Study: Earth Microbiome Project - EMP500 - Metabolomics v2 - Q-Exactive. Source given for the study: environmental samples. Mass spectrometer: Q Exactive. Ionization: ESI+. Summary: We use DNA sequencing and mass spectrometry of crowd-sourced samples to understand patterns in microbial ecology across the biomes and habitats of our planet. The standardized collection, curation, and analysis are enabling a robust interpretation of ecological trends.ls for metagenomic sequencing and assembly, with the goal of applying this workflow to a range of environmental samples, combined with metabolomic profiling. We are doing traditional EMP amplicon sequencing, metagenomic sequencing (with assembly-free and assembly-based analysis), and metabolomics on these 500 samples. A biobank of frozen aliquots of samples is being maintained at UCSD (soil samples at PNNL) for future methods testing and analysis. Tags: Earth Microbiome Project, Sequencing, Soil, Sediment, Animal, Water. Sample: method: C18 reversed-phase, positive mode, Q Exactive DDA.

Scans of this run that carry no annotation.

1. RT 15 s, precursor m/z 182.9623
#Product m/z	RA
162.9936	100
134.9987	82
153.0092	58
172.9777	18
144.9830	9
116.9880	8

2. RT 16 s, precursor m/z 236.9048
#Product m/z	RA
122.9244	100
214.0918	6
219.0343	5
104.1068	5
231.0298	4

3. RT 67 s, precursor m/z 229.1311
#Product m/z	RA
116.0705	100
86.0964	82
229.1310	52
70.0655	24
51.0066	5

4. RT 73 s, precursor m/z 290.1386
#Product m/z	RA
290.1363	100
126.0913	18
164.0714	7
199.9122	6
75.0838	5

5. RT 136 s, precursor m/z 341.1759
#Product m/z	RA
341.1753	100
277.1791	15
86.0964	11
134.0968	10
84.0808	9
74.0795	6
58.9230	6

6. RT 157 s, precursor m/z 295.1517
#Product m/z	RA
295.1514	100
249.0544	2
157.1007	1
70.0653	1
71.9267	1
56.9760	1

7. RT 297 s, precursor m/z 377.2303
#Product m/z	RA
359.2191	100
377.2254	68
207.0990	12

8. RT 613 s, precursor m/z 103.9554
#Product m/z	RA
62.9294	100

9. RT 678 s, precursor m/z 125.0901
#Product m/z	RA
125.0902	100
74.0549	6
76.0213	5
69.9835	5

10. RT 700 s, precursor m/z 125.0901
#Product m/z	RA
125.0903	100
84.0443	7
55.9098	5
70.9878	5

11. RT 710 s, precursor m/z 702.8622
#Product m/z	RA
226.9513	100
158.9640	60
90.9766	47
362.9253	16
294.9392	6

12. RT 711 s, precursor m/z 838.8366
#Product m/z	RA
226.9515	100
158.9637	50
90.9765	38
362.9279	20
91.8681	9
430.9147	7
393.0299	5
334.7207	5
277.2211	4
